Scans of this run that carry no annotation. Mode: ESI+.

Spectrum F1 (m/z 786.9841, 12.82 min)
184.0736 | 999
185.0765 | 190
752.9836 | 138
270.9767 | 129
752.5037 | 108
311.9234 | 103
382.2896 | 101
784.5928 | 100
86.0988 | 97
104.1012 | 93
581.9999 | 84
437.1836 | 83
378.9350 | 82
495.5595 | 82
753.4739 | 77
531.3701 | 76
630.5527 | 76
663.5472 | 76
226.9465 | 75
148.9875 | 73
200.9556 | 73
282.9527 | 73
341.3084 | 73
648.8344 | 73
242.9366 | 70
725.5485 | 70
786.9763 | 70
158.9658 | 69
340.0378 | 69
135.1060 | 68
243.9415 | 68
146.9805 | 66
174.9513 | 66
579.5251 | 66
719.6796 | 66
601.5193 | 65

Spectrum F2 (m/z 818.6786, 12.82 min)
184.0723 | 999
818.6821 | 236
815.6851 | 169
185.0751 | 152
816.6982 | 114
814.6772 | 109
753.5993 | 86
226.9481 | 82
761.4954 | 82
691.9279 | 69
459.3287 | 62
201.9572 | 60
348.8952 | 59
451.2223 | 57
706.4997 | 57
125.0969 | 56
481.3047 | 55
759.4674 | 55
778.6017 | 55
366.1401 | 54
167.9804 | 53
478.3446 | 53
752.9547 | 53
816.6132 | 53
208.9977 | 51
534.3701 | 51
752.9900 | 51
753.4564 | 51
226.2249 | 49
252.9062 | 49
465.3239 | 49
495.5949 | 49
749.5400 | 49
570.5197 | 48
816.4998 | 48
402.1930 | 47

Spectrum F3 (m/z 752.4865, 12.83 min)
752.4898 | 999
164.0074 | 185
145.9997 | 167
150.1315 | 149
203.9931 | 149
749.9598 | 140
256.9609 | 138
694.5218 | 138
200.9488 | 136
748.9573 | 136
611.5008 | 133
179.1805 | 129
362.8952 | 127
615.2298 | 127
750.4885 | 127
611.5397 | 124
677.1195 | 124
656.1448 | 122
693.4418 | 122
175.0329 | 115
217.9417 | 115
184.0768 | 113
644.9470 | 113
607.5040 | 111
621.7731 | 111
387.8823 | 108
590.5631 | 108
589.5342 | 106
609.4874 | 106
707.8177 | 106
748.6850 | 106
362.8687 | 102
682.4745 | 102
218.9182 | 99
613.5500 | 99
710.4940 | 99

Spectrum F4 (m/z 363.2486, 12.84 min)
363.2512 | 999
158.9615 | 173
243.1030 | 118
326.3502 | 101
251.1269 | 93
252.1251 | 91
284.2934 | 83
264.2700 | 82
226.9468 | 77
226.9564 | 72
281.1078 | 72
244.0628 | 71
361.3084 | 69
236.2386 | 66
257.1779 | 66
298.8645 | 63
317.8778 | 60
159.9610 | 55
320.2312 | 52

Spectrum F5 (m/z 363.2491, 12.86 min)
363.2483 | 999
226.9550 | 427
158.9625 | 184
251.1281 | 115
139.0017 | 101
184.0701 | 101
216.9235 | 92
151.0990 | 87
184.8811 | 78
207.1148 | 76
172.0678 | 75
295.1913 | 68
361.1460 | 68
116.0490 | 50
163.0722 | 50
183.0940 | 45

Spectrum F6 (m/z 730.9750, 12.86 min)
730.9720 | 999
184.0723 | 749
589.5563 | 350
589.5139 | 299
590.5436 | 209
699.5034 | 183
591.5656 | 179
727.5392 | 158
125.1393 | 132
711.7790 | 132
277.1844 | 131
728.0172 | 120
109.0963 | 107
614.7709 | 107
544.4934 | 103
185.0705 | 102
233.2277 | 102
418.3209 | 102
595.8616 | 100
588.5195 | 98
593.2169 | 98
310.3124 | 96
728.6115 | 94
272.1183 | 92
324.3043 | 92
325.2691 | 92
388.8827 | 92
112.1208 | 91
589.9301 | 91
728.5704 | 91
242.9388 | 89
326.2641 | 89
298.8854 | 87
594.8564 | 87
467.4174 | 85
669.4771 | 85

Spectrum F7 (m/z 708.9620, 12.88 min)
708.9669 | 999
184.0734 | 364
705.5780 | 285
226.9485 | 129
564.5532 | 113
706.5453 | 109
173.0759 | 100
113.1346 | 90
185.0691 | 87
425.3434 | 82
215.1597 | 79
706.9874 | 79
559.5104 | 78
706.5790 | 78
641.8027 | 76
125.0014 | 74
186.0779 | 74
432.9210 | 74
489.8130 | 72
312.8842 | 71
291.9451 | 70
329.2187 | 70
353.2656 | 68
467.4305 | 68
705.9824 | 68
226.9892 | 67
243.9449 | 67
311.1159 | 65
422.1806 | 65
466.9101 | 65
502.9240 | 65
652.3884 | 65
704.5659 | 65
365.1283 | 64
643.8524 | 64
653.5685 | 64

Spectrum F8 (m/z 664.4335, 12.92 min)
664.4366 | 999
311.3017 | 42
264.2663 | 38
135.0089 | 27
166.0900 | 26
326.9473 | 26
550.7759 | 25
661.9489 | 25
197.9751 | 24
356.3660 | 24
597.8061 | 23
621.4655 | 23
350.8944 | 23
195.1430 | 21
581.6113 | 21
226.9487 | 21
158.9633 | 21
596.3860 | 21
331.7147 | 20
150.1242 | 19
270.8687 | 19
371.9362 | 19
221.1382 | 18
326.8933 | 18
618.6011 | 18
430.9105 | 18
362.9294 | 17
603.4689 | 17
654.8201 | 17
280.1743 | 17
446.9711 | 17
621.6491 | 17
629.4091 | 17
524.3607 | 16
619.8145 | 16
661.3854 | 16

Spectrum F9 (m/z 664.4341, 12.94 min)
662.4420 | 999
226.9518 | 717
311.2965 | 627
661.5999 | 620
662.4601 | 524
190.9233 | 448
523.4748 | 448
634.4655 | 427
135.0038 | 413
599.8839 | 413
635.9753 | 413
227.9615 | 407
660.5993 | 407
200.9543 | 400
371.3694 | 400
195.1400 | 386
301.9593 | 379
337.1968 | 379
375.8355 | 379
308.9471 | 372
656.7349 | 372
296.3005 | 352
328.3242 | 345
461.9106 | 345
417.9559 | 338
427.2306 | 338
654.4520 | 338
482.8843 | 331
642.2695 | 331
647.6321 | 331
192.1711 | 324
604.4502 | 324
626.3206 | 324
661.4446 | 324
237.2308 | 317
648.5441 | 317

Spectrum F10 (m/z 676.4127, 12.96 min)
642.4402 | 999
642.9478 | 691
643.4507 | 476
326.2922 | 253
673.6358 | 171
270.9874 | 163
451.2811 | 143
536.4893 | 143
673.4341 | 141
117.0749 | 137
672.6508 | 137
155.0152 | 135
534.5143 | 135
672.9421 | 131
643.9425 | 127
178.1293 | 125
279.9687 | 121
200.9605 | 119
380.7723 | 117
325.2858 | 115
348.2405 | 115
370.9182 | 111
371.1866 | 109
367.2972 | 107
310.9239 | 105
408.0525 | 105
537.4960 | 105
639.9804 | 105
673.4739 | 105
641.6379 | 103
387.1797 | 102
533.5049 | 102
226.9561 | 100
311.2750 | 100
672.5106 | 100
413.8986 | 97

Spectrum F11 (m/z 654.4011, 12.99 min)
620.4161 | 999
620.9167 | 855
621.4177 | 232
621.9197 | 220
631.4080 | 155
616.1890 | 148
633.6472 | 148
404.9290 | 113
516.4117 | 110
275.9037 | 105
226.9497 | 99
622.4292 | 99
303.2156 | 97
640.3693 | 96
193.1074 | 93
243.9479 | 93
381.2448 | 93
428.3131 | 93
410.1561 | 91
323.2984 | 90
204.0697 | 88
265.2806 | 88
283.2042 | 88
635.6840 | 88
350.9996 | 87
447.9062 | 87
651.4254 | 87
226.1830 | 82
273.1864 | 82
299.2401 | 82
614.4532 | 80
632.4466 | 79
651.6494 | 79
380.8135 | 77
477.3242 | 77
254.9805 | 76

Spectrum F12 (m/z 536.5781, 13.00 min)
536.5840 | 999
282.2855 | 253
283.2913 | 157
403.8764 | 135
262.9261 | 127
497.4774 | 127
331.1972 | 125
336.9287 | 125
399.2820 | 123
299.0646 | 112
384.8517 | 112
244.9467 | 110
494.5963 | 110
135.0061 | 108
534.6119 | 104
194.9371 | 102
281.3017 | 102
533.3517 | 102
269.1064 | 100
501.4805 | 96
480.7916 | 84
480.5473 | 82
284.2884 | 80
493.3003 | 78
195.0399 | 76
493.2163 | 76
427.8519 | 74
271.9805 | 71
354.8206 | 71
486.1917 | 71
493.3369 | 71
400.0021 | 69
484.1840 | 69
287.9700 | 67
111.0185 | 57
422.8443 | 55

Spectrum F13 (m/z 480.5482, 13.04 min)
480.5490 | 999
478.3255 | 180
215.0601 | 79
293.2860 | 78
256.2722 | 74
213.0916 | 64
296.8997 | 56
478.5012 | 56
284.3369 | 54
144.0778 | 53
451.5055 | 52
244.2306 | 51
279.1690 | 51
443.3010 | 51
449.2670 | 49
477.3743 | 49
243.9415 | 48
442.2457 | 45
226.9589 | 44
253.2038 | 44
417.3360 | 44
343.8762 | 43
439.3250 | 42
229.2734 | 41
437.3167 | 39
227.9524 | 36
477.3247 | 34
461.3356 | 33
434.3045 | 31
256.3040 | 28
393.2785 | 27

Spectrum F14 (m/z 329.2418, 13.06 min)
329.2437 | 999
327.2312 | 193
286.2802 | 183
285.2775 | 172
270.9703 | 148
97.1056 | 133
286.3124 | 131
185.1408 | 125
289.2443 | 123
268.2644 | 109
287.3216 | 107
271.2423 | 100
327.1849 | 98
134.9974 | 96
288.3075 | 94
96.0904 | 92
287.2001 | 90
243.1775 | 86
135.0737 | 78
243.0938 | 70
261.1443 | 59

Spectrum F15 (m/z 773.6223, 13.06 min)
773.6243 | 999
195.0973 | 213
184.0747 | 206
489.3544 | 172
771.5649 | 140
771.6040 | 128
239.2366 | 124
601.5068 | 121
579.5325 | 102
517.4083 | 96
703.4788 | 87
587.5105 | 75
155.1077 | 74
601.4514 | 74
770.3050 | 74
109.1004 | 73
503.1959 | 69
518.3940 | 69
150.1240 | 68
623.4318 | 68
764.8467 | 66
581.5345 | 63
770.6127 | 63
329.2386 | 61
519.3869 | 60
580.5257 | 60
174.1231 | 59
621.4060 | 58
771.6980 | 58
121.0960 | 57
149.1309 | 57
265.2415 | 57
465.2174 | 57
490.4338 | 56
531.2740 | 53
711.5172 | 53

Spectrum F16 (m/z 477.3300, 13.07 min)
477.3331 | 999
475.3217 | 503
270.3188 | 103
187.0739 | 98
434.3712 | 85
123.0795 | 78
407.2820 | 78
436.9882 | 78
321.1935 | 76
423.2155 | 76
125.1036 | 75
418.2800 | 73
242.2814 | 72
194.0963 | 70
355.2736 | 70
462.3293 | 70
438.8082 | 66
156.0958 | 62
444.2949 | 62
434.3131 | 60
262.9227 | 59
313.2043 | 59
217.1081 | 56
241.1181 | 53
445.2965 | 53
460.3318 | 53
134.9997 | 52
256.2755 | 52
293.1566 | 52
413.3047 | 50
437.9539 | 50
236.1683 | 46
388.2744 | 46
281.1112 | 45

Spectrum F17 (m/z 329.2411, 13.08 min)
329.2432 | 999
327.2289 | 138
286.2823 | 115
300.1617 | 99
282.2804 | 95
139.1096 | 93
285.2807 | 77
151.1452 | 75
251.2664 | 73
260.9450 | 73
116.0769 | 70
174.1573 | 69
268.2771 | 69
261.1187 | 63
272.2561 | 63
289.1394 | 63
289.2579 | 59
286.3105 | 57
301.8966 | 50
287.2879 | 42
263.8885 | 40

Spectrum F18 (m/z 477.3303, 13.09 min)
477.3301 | 999
475.3259 | 220
270.9770 | 119
445.3696 | 80
460.3234 | 76
418.9886 | 75
405.3205 | 67
140.0666 | 65
474.4788 | 64
150.0535 | 63
281.1546 | 63
292.9114 | 63
436.9758 | 63
256.2994 | 61
375.2097 | 61
475.3800 | 61
242.2784 | 59
355.2511 | 59
223.1702 | 57
287.1024 | 57
428.2418 | 57
475.4937 | 57
437.9790 | 56
193.1575 | 55
446.3067 | 53
440.3480 | 52
167.0378 | 51
271.1767 | 51
449.0185 | 51
415.3384 | 49
417.2968 | 49
422.3480 | 48
437.2977 | 47
228.2712 | 44
389.2241 | 41
474.3011 | 41

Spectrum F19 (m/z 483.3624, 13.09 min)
483.3659 | 999
481.5511 | 736
480.5489 | 569
480.3546 | 248
481.3723 | 248
481.3293 | 177
180.1169 | 162
213.0076 | 142
258.3059 | 142
173.1109 | 135
185.1328 | 133
201.0646 | 131
243.2882 | 131
422.3480 | 124
466.1747 | 122
480.4801 | 120
107.0480 | 115
343.2051 | 113
248.9561 | 109
107.9663 | 106
243.9510 | 102
132.9863 | 100
424.3586 | 95
191.0446 | 93
423.3261 | 89
395.2744 | 86
464.5261 | 82
441.3759 | 80
439.2920 | 75
395.3219 | 73
441.3049 | 69
445.3108 | 69
458.1227 | 62
283.7200 | 60
280.9044 | 58
438.3582 | 58

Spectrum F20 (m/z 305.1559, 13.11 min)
305.1580 | 999
127.1107 | 128
303.2696 | 124
193.1161 | 92
218.9214 | 84
285.2576 | 78
177.1644 | 69
287.2341 | 69
158.9660 | 48
132.9891 | 34

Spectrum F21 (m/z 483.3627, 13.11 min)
480.5514 | 999
481.5545 | 807
483.3640 | 435
480.3485 | 155
481.3484 | 138
195.0959 | 134
257.3069 | 124
115.0372 | 115
332.9630 | 113
481.2800 | 105
264.9307 | 101
379.2105 | 101
216.9236 | 97
227.1751 | 97
175.1147 | 93
368.9028 | 93
479.8262 | 93
441.2758 | 91
481.3167 | 91
479.1290 | 84
477.7534 | 76
411.8013 | 70
480.2623 | 62
439.3632 | 49
481.6764 | 49

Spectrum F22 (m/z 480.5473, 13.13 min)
480.5507 | 999
478.3385 | 182
217.0996 | 97
477.3266 | 79
270.9775 | 77
439.3176 | 70
256.3030 | 68
368.2230 | 64
258.3094 | 62
329.1972 | 62
195.0905 | 61
224.8833 | 61
412.3267 | 60
342.8627 | 59
427.2050 | 57
462.8424 | 51
478.5544 | 50
472.3661 | 43
345.9319 | 42
463.3219 | 41
402.2336 | 36
261.1286 | 33

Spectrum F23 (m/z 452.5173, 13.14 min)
452.5223 | 999
407.3348 | 130
240.2693 | 128
184.8812 | 124
395.1839 | 124
160.0242 | 122
450.2006 | 113
372.9699 | 111
315.0035 | 109
426.8020 | 98
229.2769 | 96
403.3440 | 96
134.9995 | 89
387.2286 | 87
339.2315 | 85
411.3533 | 85
393.1845 | 82
256.3045 | 80
287.9363 | 74
413.2594 | 72
446.7530 | 72
377.3141 | 67
252.8750 | 65
405.8420 | 65
432.3376 | 54
450.3568 | 52
434.3137 | 50

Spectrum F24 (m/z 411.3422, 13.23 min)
411.3447 | 999
184.0697 | 220
151.1476 | 155
371.2877 | 146
208.8913 | 120
173.1292 | 111
216.9233 | 111
338.1578 | 84
260.8742 | 80
323.3264 | 78
246.9973 | 75
409.2564 | 58

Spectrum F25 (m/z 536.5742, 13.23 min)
536.5757 | 999
422.8756 | 88
466.3206 | 83
455.5193 | 73
200.9482 | 72
265.9618 | 69
534.3518 | 67
282.1565 | 65
270.2991 | 64
451.2224 | 61
467.3526 | 61
533.3172 | 59
284.3404 | 58
293.9648 | 56
140.1420 | 55
184.8918 | 55
270.9801 | 54
283.2809 | 54
493.3204 | 53
226.8750 | 51
509.1913 | 51
284.2936 | 50
402.8679 | 50
534.4264 | 49
282.2750 | 45
408.7815 | 41
495.3248 | 41
285.3010 | 40
534.4669 | 40
523.7338 | 39
533.1517 | 38
264.2668 | 35
493.5281 | 33
511.6553 | 33
493.5591 | 31
532.4948 | 29

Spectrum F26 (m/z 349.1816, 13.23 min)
349.1825 | 999
347.1577 | 166
346.1979 | 140
264.2688 | 133
256.2610 | 119
300.2699 | 115
150.1241 | 111
310.2141 | 99
347.3189 | 93
265.2674 | 87
184.0699 | 85
239.2304 | 85
347.2763 | 81
347.2504 | 79

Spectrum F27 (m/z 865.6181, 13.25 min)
865.6216 | 999
862.6655 | 56
542.4829 | 55
135.0114 | 46
660.8234 | 44
226.9538 | 43
273.2291 | 40
497.3560 | 39
182.0345 | 39
836.6851 | 38
315.1800 | 37
579.5400 | 37
659.8670 | 37
111.1115 | 36
146.9782 | 36
494.5649 | 36
516.3076 | 36
729.1503 | 35
480.3364 | 33
209.0440 | 32
338.3484 | 32
492.3142 | 32
495.3208 | 32
176.0879 | 31
217.1024 | 31
216.9248 | 30
545.2693 | 30
715.4474 | 30
732.4811 | 30
226.2192 | 30
496.1406 | 30
412.3345 | 29
447.9229 | 29
475.3068 | 29
493.3257 | 29
608.5302 | 29

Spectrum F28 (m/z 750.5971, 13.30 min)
413.2639 | 999
414.2699 | 652
301.1407 | 280
415.2654 | 177
146.0022 | 162
709.3739 | 162
217.1140 | 152
748.5475 | 150
611.4498 | 146
150.1267 | 130
366.3080 | 126
746.5414 | 126
617.5475 | 124
360.3157 | 122
134.0925 | 120
184.0720 | 120
258.9012 | 120
171.0067 | 118
466.2865 | 118
747.6103 | 116
175.9453 | 114
242.9791 | 112
748.4662 | 112
411.3328 | 110
603.4056 | 110
155.1127 | 108
226.9556 | 108
321.2793 | 108
545.9061 | 108
714.9838 | 108
302.1457 | 106
506.3574 | 106
412.2697 | 104
570.8434 | 104
438.2916 | 102
612.9172 | 102

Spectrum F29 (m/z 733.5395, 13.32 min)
733.5407 | 999
590.5875 | 61
589.5380 | 54
591.5743 | 50
492.2499 | 47
309.2895 | 43
393.3005 | 42
731.4791 | 41
590.5447 | 39
394.2991 | 38
730.4727 | 38
155.0359 | 37
185.9930 | 37
731.5780 | 35
256.9578 | 34
111.0800 | 34
443.2679 | 33
730.5620 | 33
573.5140 | 32
663.4149 | 32
184.0710 | 31
146.9950 | 30
313.2337 | 29
661.4525 | 29
135.0005 | 28
430.9215 | 27
494.5679 | 26
551.5189 | 26
174.9567 | 26
402.2411 | 26
395.3061 | 25
437.1423 | 25
458.8472 | 25
461.3830 | 25
508.3162 | 25
527.3502 | 24

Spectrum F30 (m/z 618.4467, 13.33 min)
271.2282 | 999
539.9996 | 896
477.9937 | 833
348.2274 | 680
475.9866 | 593
190.9263 | 509
150.1242 | 465
558.0122 | 465
615.5043 | 465
618.4528 | 446
415.9742 | 416
291.9343 | 367
232.9253 | 362
354.9549 | 362
494.0104 | 353
121.1048 | 348
413.9738 | 348
254.9360 | 343
376.2604 | 333
331.9466 | 304
482.9699 | 304
476.0755 | 299
457.9865 | 294
260.9450 | 289
478.4189 | 289
264.2701 | 284
176.9948 | 279
581.4819 | 279
188.9569 | 274
272.2286 | 274
352.9405 | 274
360.3219 | 274
367.9553 | 274
134.9997 | 269
281.2414 | 269
616.4654 | 269

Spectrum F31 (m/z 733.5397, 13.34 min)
733.5415 | 999
730.4816 | 115
731.5617 | 92
184.0738 | 87
167.9801 | 76
472.9024 | 55
591.5546 | 54
731.4790 | 41
467.2362 | 40
151.1329 | 38
200.2046 | 38
592.5750 | 37
730.5861 | 35
226.9537 | 34
189.0498 | 34
290.9389 | 34
185.9870 | 33
545.8682 | 32
263.1936 | 32
206.0247 | 31
287.1991 | 31
662.4160 | 31
318.8649 | 30
729.3540 | 30
645.5887 | 30
698.9552 | 30
533.4778 | 29
256.1543 | 28
663.8495 | 28
691.4147 | 28
443.9130 | 27
599.4564 | 27
150.1278 | 27
325.2759 | 27
402.1968 | 27
714.6641 | 27

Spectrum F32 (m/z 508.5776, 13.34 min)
508.5779 | 999
506.3550 | 177
218.9210 | 134
254.2816 | 130
392.8602 | 130
158.9632 | 126
155.0654 | 124
465.3200 | 110
244.8468 | 108
349.2112 | 108
505.3442 | 108
506.4060 | 106
313.2534 | 104
504.8487 | 104
195.1456 | 97
256.2658 | 97
129.9875 | 95
464.3498 | 91
324.8919 | 89
375.3328 | 89
505.2915 | 87
135.0019 | 83
231.0911 | 83
463.2868 | 83
446.3063 | 81
505.5331 | 81
311.9901 | 79
272.3248 | 77
312.8308 | 77
256.3008 | 75
258.8145 | 75
288.9193 | 75
370.9041 | 73
492.5689 | 71
466.3633 | 69
477.3264 | 67

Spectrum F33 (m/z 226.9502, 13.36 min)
158.9623 | 999
97.1017 | 577
111.1199 | 444
169.0734 | 422
209.1072 | 422
210.1157 | 400
199.1979 | 377
186.1198 | 363
99.0787 | 355
171.0797 | 340
172.9748 | 326
141.0009 | 311
223.1910 | 289
184.9920 | 281
225.1487 | 274
143.9585 | 266
134.9650 | 252
166.1567 | 207

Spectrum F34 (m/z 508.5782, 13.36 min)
508.5826 | 999
506.3461 | 128
492.5550 | 100
443.3014 | 90
112.1102 | 70
438.5123 | 63
367.2570 | 62
444.3058 | 60
451.2775 | 58
505.3696 | 58
256.3039 | 57
464.3288 | 57
171.1161 | 56
200.1034 | 56
265.9584 | 55
464.3631 | 55
298.3419 | 54
505.4262 | 52
505.5112 | 51
270.3123 | 49
200.9517 | 48
282.3038 | 48
375.8191 | 48
243.9417 | 47
287.9731 | 47
467.3093 | 47
284.2932 | 45
175.9505 | 44
256.2564 | 44
461.3402 | 44
489.3239 | 43
220.1007 | 41
450.3690 | 41
135.0067 | 40
506.5677 | 40
446.3235 | 39

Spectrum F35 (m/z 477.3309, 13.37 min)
477.3319 | 999
475.3204 | 390
437.3462 | 228
150.9740 | 195
271.0064 | 195
459.3368 | 186
406.0500 | 183
217.1023 | 180
174.9198 | 177
462.4994 | 177
255.2094 | 174
142.9383 | 171
304.8534 | 171
474.3434 | 168
121.0128 | 165
417.2550 | 161
228.2643 | 158
448.3313 | 158
433.2893 | 146
474.5005 | 146
218.9242 | 140
250.0564 | 140
408.9909 | 140
253.0393 | 137
410.7516 | 131
226.9508 | 122
325.2188 | 122
419.2860 | 119
170.9990 | 116
242.2815 | 116
475.7932 | 116
139.0462 | 110
269.8675 | 110
343.8765 | 110
366.1022 | 110
270.9756 | 104

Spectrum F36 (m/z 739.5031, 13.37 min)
575.4962 | 999
739.4988 | 886
164.0088 | 729
226.9455 | 563
120.9650 | 519
737.4894 | 407
736.5194 | 382
135.1223 | 372
135.0032 | 323
736.9873 | 323
379.9315 | 318
597.4885 | 318
464.8907 | 313
406.9328 | 309
147.1181 | 294
222.1902 | 284
532.9039 | 284
710.8552 | 284
735.4790 | 284
735.5952 | 284
175.9531 | 274
191.1766 | 274
388.8473 | 274
604.5010 | 274
200.9532 | 269
670.6412 | 269
671.6208 | 269
670.8267 | 264
574.8159 | 260
217.0993 | 255
325.2726 | 250
465.8825 | 240
559.4984 | 240
634.8784 | 240
465.2169 | 235
600.8708 | 235

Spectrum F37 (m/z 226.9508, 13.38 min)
98.9599 | 999
197.1081 | 967
225.1877 | 967
212.1284 | 952
216.1708 | 904
163.9629 | 888
184.9652 | 872
167.1408 | 856
143.9638 | 825
209.1102 | 809
90.9806 | 793
185.1057 | 777
132.9450 | 761
111.1136 | 682
142.0783 | 682
184.1836 | 682
225.1458 | 682
184.2025 | 666
118.1099 | 508
153.1780 | 476

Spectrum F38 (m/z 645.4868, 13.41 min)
645.4877 | 999
359.2129 | 116
643.4442 | 73
406.9484 | 63
270.9668 | 57
643.5124 | 55
150.1262 | 53
264.2699 | 47
642.5009 | 46
286.2361 | 45
447.2776 | 45
517.2660 | 45
120.9667 | 44
121.0149 | 43
225.0171 | 43
271.2421 | 43
380.9443 | 43
549.2398 | 42
605.5382 | 42
162.1583 | 41
375.9306 | 41
391.2209 | 41
450.3009 | 41
511.9161 | 41
613.4338 | 41
135.0019 | 40
216.9291 | 40
345.1986 | 40
583.8881 | 40
333.2277 | 39
642.3541 | 39
286.8964 | 38
643.4349 | 38
311.1961 | 37
601.4607 | 37
435.8777 | 36

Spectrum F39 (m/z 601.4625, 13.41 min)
601.4651 | 999
558.5617 | 107
226.9511 | 58
598.6136 | 53
599.4726 | 44
598.5016 | 38
216.9184 | 37
599.4338 | 33
270.9799 | 32
597.8835 | 32
599.5587 | 32
150.1277 | 31
328.9122 | 31
151.1059 | 31
107.9620 | 30
599.4194 | 30
151.1279 | 30
316.2298 | 30
379.8458 | 30
595.0206 | 30
466.9350 | 29
557.4288 | 29
245.9504 | 28
341.2130 | 28
462.8756 | 28
498.9366 | 28
464.9160 | 27
513.3896 | 27
558.3820 | 26
200.9478 | 26
271.2388 | 26
530.8516 | 25
560.5579 | 24
569.4456 | 24
599.7682 | 24
370.9386 | 23

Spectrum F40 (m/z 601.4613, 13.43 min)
601.4636 | 999
599.4828 | 129
350.3282 | 65
141.1050 | 62
395.3023 | 60
200.9509 | 57
135.0044 | 54
428.7487 | 54
536.3093 | 53
557.3957 | 53
558.5443 | 53
599.2867 | 53
598.3808 | 52
598.4758 | 52
226.9518 | 51
327.9235 | 51
568.3072 | 50
150.1250 | 47
228.8068 | 46
196.9740 | 45
306.1964 | 45
389.2086 | 44
160.9696 | 42
259.9334 | 42
319.2065 | 42
394.8711 | 42
430.9107 | 42
158.9637 | 40
281.1114 | 40
231.8423 | 39
296.3276 | 38
396.9382 | 38
338.1142 | 37
360.9003 | 37
373.1926 | 37
184.8865 | 35

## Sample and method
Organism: Veillonella oral taxon 158
Instrument: maXis
Run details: material: biofilm extract
Title: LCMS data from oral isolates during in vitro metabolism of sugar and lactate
